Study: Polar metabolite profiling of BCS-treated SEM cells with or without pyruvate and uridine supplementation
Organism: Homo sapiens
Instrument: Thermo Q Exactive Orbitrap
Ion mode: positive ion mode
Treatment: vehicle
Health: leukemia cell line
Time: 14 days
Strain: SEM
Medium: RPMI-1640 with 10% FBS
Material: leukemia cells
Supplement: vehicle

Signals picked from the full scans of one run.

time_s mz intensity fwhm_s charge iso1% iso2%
103 766.554 8.6e5 6 1 40 -
103 385.271 8.5e5 6 1 28 -
104 838.547 1.7e6 7 1 47 -
104 836.532 1.7e6 7 1 49 -
104 605.548 1.2e6 7 1 43 -
104 840.563 1.2e6 7 1 51 30
104 812.537 1.2e6 9 1 43 -
104 577.515 1.1e6 7 1 49 -
104 814.552 9.5e5 7 1 58 -
104 625.513 6.9e5 7 1 41 -
106 790.551 8.1e6 9 1 47 23
106 904.583 5.7e6 9 1 49 26
106 627.529 4.3e6 7 1 52 19
106 902.386 2.5e6 7 1 53 19
106 885.359 2.1e6 7 1 53 -
106 887.555 1.8e6 9 1 56 25
106 902.567 1.2e6 7 1 45 -
106 788.535 1.2e6 9 1 48 -
106 762.519 1.2e6 9 1 47 41
107 752.548 5.7e6 12 1 51 22
107 750.532 2.2e6 10 1 50 -
107 674.278 2.2e6 9 1 26 -
107 84.508 2.0e6 4 - - -
107 538.518 1.7e6 6 1 33 -
107 663.449 1.2e6 7 1 61 -
107 776.547 1.0e6 7 1 62 -
107 654.327 8.4e5 7 1 51 -
107 658.287 8.0e5 7 - - -
107 87.622 7.8e5 4 - - -
107 520.507 7.6e5 6 - - -
107 684.194 7.4e5 9 1 52 44
107 676.294 7.1e5 7 - - -
107 680.471 7.0e5 12 1 31 -
107 882.595 6.7e5 9 - - -
107 748.516 6.3e5 12 1 62 -
109 768.543 1.1e7 10 1 49 21
109 836.603 7.9e6 12 1 48 -
109 832.578 7.7e6 10 1 53 -
109 766.528 4.5e6 9 1 40 -
109 391.282 4.4e6 9 1 25 -
109 724.521 3.5e6 9 1 39 11
109 838.618 3.4e6 10 1 43 -
109 794.560 2.2e6 10 1 43 -
109 856.573 1.6e6 9 1 60 -
109 149.023 1.6e6 19 1 11 -
109 860.605 1.5e6 9 1 49 -
109 858.589 1.4e6 10 1 62 -
109 854.559 1.0e6 7 1 57 -
109 700.564 1.0e6 10 1 50 -
109 84.284 9.8e5 6 - - -
109 740.516 8.7e5 10 1 51 -
109 830.562 8.4e5 10 1 67 -
109 824.608 8.0e5 9 - - -
109 818.598 6.6e5 10 1 51 -
109 864.635 6.5e5 10 1 40 -
109 742.531 6.2e5 12 - - -
109 716.517 6.1e5 13 1 49 -
110 786.591 5.2e7 13 1 50 -
110 810.592 3.0e7 12 1 50 -
110 808.577 2.2e7 10 1 51 -
110 782.560 1.6e7 12 1 49 -
110 784.575 1.3e7 12 1 46 -
110 834.594 9.2e6 10 1 52 -
110 806.561 6.6e6 10 1 56 -
110 796.612 5.5e6 12 1 48 27
110 794.597 4.7e6 12 1 53 -
110 744.548 4.3e6 13 1 51 -
110 772.575 4.1e6 12 1 57 -
110 768.580 4.1e6 12 1 49 -
110 87.399 2.6e6 13 - - -
110 766.564 2.1e6 10 1 46 -
110 780.544 2.1e6 12 1 47 -
110 399.248 2.0e6 7 1 23 -
110 796.575 1.8e6 12 1 44 -
110 718.531 1.8e6 13 1 49 -
110 792.581 1.6e6 10 1 50 -
110 90.065 1.4e6 10 - - -
110 800.607 1.4e6 13 1 61 -
110 820.613 1.2e6 10 1 45 -
110 87.510 1.2e6 13 - - -
110 778.564 1.2e6 12 1 51 -
110 89.841 1.1e6 9 - - -
110 780.580 1.0e6 13 1 57 -
110 822.628 1.0e6 10 1 49 -
110 312.324 9.6e5 10 - - -
110 87.734 7.8e5 7 - - -
110 90.177 6.9e5 10 - - -
110 804.545 6.2e5 12 1 54 -
110 352.319 6.1e5 10 - - -
111 732.547 3.3e7 10 1 43 26
111 758.559 2.1e7 12 1 44 -
111 442.035 9.0e6 9 1 17 8
111 746.563 8.6e6 13 1 41 14
111 105.033 5.8e6 4 1 14 -
111 474.007 4.5e6 10 1 17 14
111 774.590 3.9e6 15 1 52 14
111 756.543 2.5e6 10 1 43 -
111 744.584 2.1e6 13 1 54 -
111 84.620 1.9e6 13 - - -
111 81.394 1.5e6 10 - - -
111 716.551 1.4e6 10 1 43 -
111 692.550 1.1e6 9 1 32 -
111 446.990 1.1e6 7 - - -
111 470.066 1.1e6 13 - - -
111 798.591 1.0e6 10 1 64 -
111 84.284 1.0e6 7 - - -
111 824.644 7.6e5 10 1 36 -
111 466.172 6.5e5 9 - - -
111 81.505 6.3e5 12 - - -
111 392.252 6.2e5 9 - - -
113 760.574 8.5e7 13 1 45 15
113 163.075 4.7e7 10 1 11 1
113 393.284 4.6e7 9 1 22 3
113 788.606 4.0e7 16 1 42 13
113 343.152 2.0e7 9 1 24 3
113 376.257 2.0e7 9 1 22 3
113 360.178 1.1e7 10 1 24 -
113 706.530 6.7e6 12 1 44 12
113 746.599 5.5e6 13 1 55 20
113 434.310 4.8e6 10 1 27 -
113 184.073 4.5e6 15 1 4 -
113 814.623 4.4e6 15 1 42 22
113 718.567 4.2e6 12 1 44 -
113 84.508 4.1e6 10 - - -
113 730.532 3.4e6 12 1 54 -
113 352.158 2.4e6 7 - - -
113 772.611 1.9e6 15 1 43 -
113 704.517 1.8e6 10 1 45 -
113 774.626 1.6e6 16 1 53 26
113 720.581 1.5e6 12 1 40 -
113 401.204 1.5e6 10 1 28 -
113 124.999 1.4e6 10 - - -
113 720.545 1.1e6 12 1 27 -
113 754.527 8.9e5 9 1 59 -
113 84.506 8.7e5 6 - - -
113 321.240 8.3e5 9 - - -
113 329.003 7.7e5 12 - - -
113 730.567 7.6e5 16 1 58 -
113 275.111 7.0e5 7 - - -
113 822.592 6.3e5 13 - - -
114 149.059 2.4e8 10 1 0 -
114 315.121 1.1e8 9 1 20 3
114 332.147 7.9e7 10 1 19 3
114 150.062 2.6e7 10 1 4 -
114 105.033 1.2e7 7 1 7 -
114 118.065 7.0e6 10 1 8 -
114 77.038 2.0e6 7 - - -
114 327.006 1.1e6 10 - - -
114 453.366 8.9e5 10 1 29 -
114 731.599 7.2e5 18 - - -
114 678.498 6.9e5 9 1 38 -
116 311.184 4.8e6 9 1 21 -
116 701.550 2.0e6 12 1 40 -
116 373.173 1.5e6 10 1 25 -
116 171.137 8.6e5 10 - - -
117 703.567 1.8e7 13 1 45 13
117 862.616 1.9e6 16 1 41 -
117 218.138 1.5e6 9 - - -
117 337.102 1.4e6 10 1 17 -
117 78.174 9.6e5 10 - - -
117 293.194 8.8e5 7 - - -
119 675.534 9.8e5 12 1 39 -
119 358.366 9.3e5 12 1 25 -
119 162.075 6.7e5 7 - - -
119 209.153 6.1e5 10 - - -
120 228.195 7.8e6 12 1 14 -
120 239.127 3.9e6 9 1 13 -
120 280.135 6.8e5 15 - - -
122 264.078 5.3e6 7 1 14 33
122 309.225 2.0e6 9 1 20 -
122 813.675 1.6e6 25 1 60 -
122 192.138 1.5e6 9 - - -
122 178.122 1.3e6 106 - - -
122 214.180 1.1e6 9 - - -
122 299.231 8.8e5 7 - - -
122 211.169 6.5e5 7 - - -
123 524.369 3.5e6 10 1 32 -
123 217.106 1.6e6 10 1 15 -
123 272.221 1.3e6 9 1 17 -
123 254.211 1.2e6 9 1 15 -
123 242.174 1.0e6 9 - - -
123 296.130 8.6e5 15 1 22 -
125 335.104 1.7e7 7 1 17 -
125 160.042 1.3e7 7 1 8 5
125 176.070 5.8e6 7 1 10 -
125 211.096 2.5e6 7 - - -
125 163.132 1.2e6 7 - - -
125 522.354 1.2e6 9 1 24 -
125 295.210 1.1e6 7 1 12 -
125 356.012 8.1e5 9 - - -
125 352.130 7.3e5 7 - - -
126 251.184 4.0e6 7 1 13 -
126 470.066 2.1e6 7 - - -
126 357.086 1.3e6 7 - - -
126 250.062 1.1e6 9 - - -
126 380.161 7.1e5 9 - - -
126 473.081 6.2e5 10 1 25 -
128 496.338 1.9e6 10 1 31 -
129 216.195 2.3e6 8 - - -
129 237.169 1.4e6 8 - - -
